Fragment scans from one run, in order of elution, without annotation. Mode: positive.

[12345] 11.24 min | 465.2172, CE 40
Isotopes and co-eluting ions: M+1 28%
329.2423 100
90.9771 37
397.2297 19
330.2458 7
465.2235 5

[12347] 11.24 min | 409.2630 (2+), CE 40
319.1940 100
409.2605 83
337.2044 73
90.9770 64
272.9441 24
499.3254 21
226.9512 18
320.1971 18
158.9638 17
67.0549 14

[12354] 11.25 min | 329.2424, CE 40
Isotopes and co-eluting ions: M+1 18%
329.2425 100
214.5612 2
300.9749 1
319.1926 1

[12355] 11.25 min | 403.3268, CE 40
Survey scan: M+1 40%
361.2794 100
343.2691 56
362.2819 16
375.2951 11
325.2586 9
344.2713 9
307.2481 8
357.2854 6
323.2435 5
77.0089 4

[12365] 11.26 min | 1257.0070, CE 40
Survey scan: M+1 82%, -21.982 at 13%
300.9636 100
640.4977 52
709.7615 38
639.4940 37
1172.0610 17
709.6364 16

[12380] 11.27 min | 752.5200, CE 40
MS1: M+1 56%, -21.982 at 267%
146.9817 100
184.0735 82
752.5146 81
86.0969 70
693.4479 53
569.4534 49
67.0548 24
95.0861 22
81.0705 21
57.0707 16

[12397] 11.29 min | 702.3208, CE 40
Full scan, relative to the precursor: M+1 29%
226.9527 100
90.9771 98
300.9569 97
362.9258 60
158.9641 59
319.1939 38
184.0740 32
294.9377 30
337.2059 28
338.2119 26

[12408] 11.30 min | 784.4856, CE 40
184.0732 100
461.2034 47
784.4767 28
86.0969 22
124.9376 20
124.9999 17
142.9482 5

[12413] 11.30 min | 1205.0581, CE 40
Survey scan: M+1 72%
587.5480 100
300.9593 95
588.5479 93
710.4217 30
877.6110 14
102.0745 12
188.9757 12
337.4136 11
220.1765 11
112.8935 11

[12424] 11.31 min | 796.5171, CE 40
184.0735 100
86.0969 51
737.4517 26
162.9557 24
796.5164 18
125.0000 17
71.0735 7
195.0028 5
300.9487 5
95.0860 4

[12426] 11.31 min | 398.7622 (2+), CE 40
319.1943 100
478.3289 75
337.2047 69
86.0969 48
479.3326 20
163.0153 20
320.1974 19
330.2458 18
125.0000 16
56.9655 15

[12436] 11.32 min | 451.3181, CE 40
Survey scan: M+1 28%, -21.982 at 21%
451.3157 100
188.0444 9
246.9459 3
300.9841 3
90.9767 3
300.9408 2
64.9778 2
178.9574 1
246.9693 1
128.9698 1

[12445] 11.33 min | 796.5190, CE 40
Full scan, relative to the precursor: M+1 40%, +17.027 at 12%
184.0735 100
86.0970 63
737.4520 46
162.9558 45
796.5214 26
125.0000 18
71.0736 10
738.4539 8
300.9720 6
613.4603 6

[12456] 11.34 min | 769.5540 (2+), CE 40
502.3282 100
184.0733 89
478.3278 38
124.9998 29
503.3311 25
163.0155 23
1036.7819 16
780.5348 13
1037.7783 13
433.2306 12

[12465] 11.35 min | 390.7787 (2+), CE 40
321.2273 100
478.3287 84
86.0969 42
303.2168 35
322.2300 26
479.3317 17
339.2377 15
163.0154 15
124.9999 13
335.2434 9

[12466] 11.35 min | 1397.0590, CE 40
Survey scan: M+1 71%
780.5524 100
300.9610 62
146.9817 31
721.4758 20
781.5459 16
710.1130 13
380.2544 11
709.9955 11
1298.1122 10
1213.3833 10

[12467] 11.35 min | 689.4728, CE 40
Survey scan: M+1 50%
689.4728 100
300.9577 24
241.1111 4
184.0747 4
224.8351 3
194.1695 3
129.8646 3

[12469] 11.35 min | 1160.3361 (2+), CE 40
780.5476 100
781.5516 82
300.9770 55
1539.1134 31
721.4742 21
1540.0851 18
597.4872 16
709.9905 16
782.5616 16
300.9347 14

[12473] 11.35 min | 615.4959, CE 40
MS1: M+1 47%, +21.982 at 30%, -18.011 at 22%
615.4932 100
95.0859 5
81.0704 5
67.0549 5
119.0857 2
79.0549 2
109.1016 2
93.0702 2
69.0705 2
300.9431 2

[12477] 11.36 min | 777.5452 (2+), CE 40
777.5468 100
184.0733 8
502.3285 7
478.3285 5
125.0001 4
473.1984 4
649.4246 3
216.6042 3
163.0156 3
319.1944 3

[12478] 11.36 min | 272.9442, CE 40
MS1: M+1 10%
90.9770 100
204.9572 21

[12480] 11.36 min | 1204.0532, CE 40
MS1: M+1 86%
587.5485 100
216.0124 37
300.9503 8
588.5489 7
587.4411 6
1047.6477 5
86.0967 5

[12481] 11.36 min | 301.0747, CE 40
301.0772 100
245.0778 4
283.2828 2
277.7466 2
107.1216 2

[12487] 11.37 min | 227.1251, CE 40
90.9770 100
158.9641 19
227.1227 5

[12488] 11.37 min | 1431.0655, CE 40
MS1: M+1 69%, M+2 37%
780.5507 100
146.9817 33
721.4778 19
781.5509 16
300.9838 9
184.0740 8
300.9415 7
597.4825 6
710.2976 6

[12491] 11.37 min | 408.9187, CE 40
90.9771 100
272.9445 34
158.9641 22
226.9517 17
204.9570 14
300.9742 9
86.0971 6
319.1943 5
337.2042 4
323.2267 4

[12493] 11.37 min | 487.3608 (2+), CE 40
487.3604 100
90.9773 5
213.7929 4
350.8930 3
213.8321 3
288.9216 2
221.5931 2
473.1982 2
220.9352 2
418.8795 2

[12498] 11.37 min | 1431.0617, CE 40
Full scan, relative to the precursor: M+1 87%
780.5509 100
146.9820 26
721.4829 18
781.5552 12
184.0739 7
597.4811 6
300.9839 5

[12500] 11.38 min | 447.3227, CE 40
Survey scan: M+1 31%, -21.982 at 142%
215.9973 100
73.0474 52
91.0577 50
242.9264 47
361.0263 46
188.0445 42
167.0552 24
300.9523 23
106.9504 22
226.9506 19

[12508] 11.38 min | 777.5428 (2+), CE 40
777.5453 100
502.3287 16
478.3277 15
184.0731 13
649.4220 9
124.9997 9
473.1979 8
649.9214 7
163.0152 7
1052.7577 6

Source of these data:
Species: Triticum aestivum
MS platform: Thermo Q Exactive HF-X Orbitrap
Material: grain
Method: positive polarity, C18
Strain: Zhoumai 22
Extract: 80% methanol
Sample: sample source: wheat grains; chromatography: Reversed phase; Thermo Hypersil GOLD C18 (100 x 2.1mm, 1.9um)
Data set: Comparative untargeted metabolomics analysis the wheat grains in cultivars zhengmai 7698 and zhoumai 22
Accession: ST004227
